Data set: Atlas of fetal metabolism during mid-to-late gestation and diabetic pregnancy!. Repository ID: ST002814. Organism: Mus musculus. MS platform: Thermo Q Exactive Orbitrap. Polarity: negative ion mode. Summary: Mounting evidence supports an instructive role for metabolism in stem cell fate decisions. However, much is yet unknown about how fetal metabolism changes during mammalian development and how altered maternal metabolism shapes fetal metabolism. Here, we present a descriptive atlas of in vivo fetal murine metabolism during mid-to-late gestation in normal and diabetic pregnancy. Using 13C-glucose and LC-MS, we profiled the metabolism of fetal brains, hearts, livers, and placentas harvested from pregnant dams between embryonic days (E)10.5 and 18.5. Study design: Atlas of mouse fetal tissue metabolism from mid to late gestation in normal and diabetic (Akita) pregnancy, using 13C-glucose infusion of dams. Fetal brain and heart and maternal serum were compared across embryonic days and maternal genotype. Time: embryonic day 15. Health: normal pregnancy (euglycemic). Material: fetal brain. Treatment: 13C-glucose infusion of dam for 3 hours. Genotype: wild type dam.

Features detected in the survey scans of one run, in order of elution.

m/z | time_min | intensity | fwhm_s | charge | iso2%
892.5664 | 1.49 | 2.2e5 | 32 | 1 | -
121.3207 | 1.49 | 2.0e5 | 21 | - | -
864.5352 | 1.49 | 1.9e5 | 26 | 1 | -
469.2466 | 1.49 | 1.9e5 | 21 | - | -
305.2468 | 1.49 | 1.7e5 | 24 | - | -
255.3397 | 1.49 | 1.6e5 | 27 | - | -
486.1662 | 1.49 | 1.5e5 | 24 | - | -
421.2239 | 1.49 | 1.5e5 | 15 | - | -
637.3030 | 1.49 | 1.3e5 | 18 | - | -
88.1725 | 1.49 | 1.2e5 | 24 | - | -
90.9515 | 1.49 | 1.1e5 | 12 | - | -
283.3890 | 1.49 | 9.9e4 | 29 | - | -
313.0770 | 1.49 | 9.6e4 | 24 | - | -
714.5042 | 1.49 | 9.0e4 | 18 | 1 | -
799.5585 | 1.49 | 8.2e4 | 30 | - | -
359.1431 | 1.49 | 8.2e4 | 26 | - | -
411.3454 | 1.49 | 8.0e4 | 21 | - | -
838.5194 | 1.49 | 7.7e4 | 32 | - | -
297.2782 | 1.49 | 7.7e4 | 29 | - | -
357.1724 | 1.49 | 7.6e4 | 21 | - | -
804.5712 | 1.49 | 7.6e4 | 29 | - | -
93.6176 | 1.49 | 7.5e4 | 18 | - | -
555.2695 | 1.49 | 6.7e4 | 26 | - | -
428.2052 | 1.49 | 6.7e4 | 18 | - | -
778.5551 | 1.49 | 6.6e4 | 27 | - | -
368.2608 | 1.49 | 6.5e4 | 29 | - | -
121.5716 | 1.49 | 6.1e4 | 14 | - | -
671.4559 | 1.49 | 5.6e4 | 36 | - | -
814.5191 | 1.53 | 2.3e5 | 29 | 1 | -
298.2369 | 1.53 | 2.2e5 | 21 | - | -
255.2203 | 1.53 | 2.1e5 | 24 | - | -
400.3043 | 1.53 | 2.0e5 | 24 | 1 | -
239.0582 | 1.53 | 1.9e5 | 29 | - | -
91.2424 | 1.53 | 1.6e5 | 24 | - | -
331.2626 | 1.53 | 1.5e5 | 21 | - | -
91.1757 | 1.53 | 1.4e5 | 29 | - | -
267.0909 | 1.53 | 1.3e5 | 18 | - | -
329.2471 | 1.53 | 1.2e5 | 18 | - | -
310.3101 | 1.53 | 1.1e5 | 33 | - | -
88.0598 | 1.53 | 9.5e4 | 35 | - | -
259.2449 | 1.53 | 9.4e4 | 21 | - | -
291.1230 | 1.53 | 9.0e4 | 36 | - | -
485.2019 | 1.53 | 8.7e4 | 21 | - | -
87.8370 | 1.53 | 8.0e4 | 24 | - | -
362.2349 | 1.53 | 7.3e4 | 21 | - | -
401.3243 | 1.53 | 6.7e4 | 24 | - | -
801.5701 | 1.53 | 6.0e4 | 36 | - | -
688.4884 | 1.53 | 5.0e4 | 29 | - | -
738.4879 | 1.58 | 2.3e5 | 27 | - | -
326.2682 | 1.58 | 2.2e5 | 24 | - | -
299.2576 | 1.58 | 2.1e5 | 21 | - | -
283.3133 | 1.58 | 2.1e5 | 26 | - | -
283.2087 | 1.58 | 2.0e5 | 32 | - | -
401.2886 | 1.58 | 1.9e5 | 32 | - | -
271.2263 | 1.58 | 1.9e5 | 18 | - | -
340.2473 | 1.58 | 1.7e5 | 18 | - | -
293.1766 | 1.58 | 1.3e5 | 21 | - | -
270.2061 | 1.58 | 1.2e5 | 15 | - | -
295.1221 | 1.58 | 1.1e5 | 18 | - | -
241.0706 | 1.58 | 1.0e5 | 18 | - | -
403.1868 | 1.58 | 9.0e4 | 18 | - | -
70.8157 | 1.58 | 8.7e4 | 26 | - | -
547.1330 | 1.58 | 8.4e4 | 24 | - | -
373.2577 | 1.58 | 7.2e4 | 24 | - | -
278.1961 | 1.58 | 6.8e4 | 21 | - | -
509.2857 | 1.58 | 6.6e4 | 21 | - | -
763.5569 | 1.58 | 6.1e4 | 33 | - | -
431.3352 | 1.58 | 5.6e4 | 27 | - | -
322.2373 | 1.58 | 5.0e4 | 18 | - | -
255.1229 | 1.63 | 1.9e5 | 21 | - | -
70.0658 | 1.63 | 1.8e5 | 24 | - | -
336.3253 | 1.63 | 1.8e5 | 27 | - | -
524.2958 | 1.63 | 1.5e5 | 24 | 1 | -
255.2019 | 1.63 | 1.5e5 | 21 | - | -
265.1065 | 1.63 | 1.4e5 | 18 | - | -
385.1637 | 1.63 | 1.3e5 | 21 | - | -
412.1868 | 1.63 | 1.2e5 | 18 | - | -
227.2186 | 1.63 | 1.1e5 | 15 | - | -
356.2788 | 1.63 | 1.1e5 | 27 | - | -
283.2277 | 1.63 | 1.1e5 | 21 | - | -
255.1754 | 1.63 | 1.0e5 | 15 | - | -
462.2966 | 1.63 | 1.0e5 | 21 | - | -
182.9871 | 1.63 | 1.0e5 | 106 | - | -
255.2851 | 1.63 | 9.5e4 | 21 | - | -
464.3122 | 1.63 | 9.3e4 | 30 | - | -
227.1529 | 1.63 | 9.2e4 | 15 | - | -
276.2318 | 1.63 | 8.8e4 | 21 | - | -
255.2575 | 1.63 | 8.1e4 | 21 | - | -
313.2366 | 1.63 | 8.0e4 | 18 | - | -
197.1529 | 1.63 | 6.9e4 | 18 | - | -
283.1905 | 1.63 | 6.8e4 | 21 | - | -
91.2872 | 1.63 | 6.8e4 | 30 | - | -
182.8958 | 1.63 | 6.7e4 | 29 | - | -
372.2734 | 1.63 | 6.7e4 | 24 | - | -
241.1795 | 1.63 | 5.7e4 | 15 | - | -
311.2212 | 1.63 | 5.6e4 | 18 | - | -
84.9463 | 1.63 | 5.5e4 | 32 | - | -
225.1844 | 1.63 | 5.4e4 | 21 | - | -
395.2414 | 1.63 | 5.3e4 | 18 | - | -
85.1703 | 1.63 | 4.7e4 | 32 | - | -
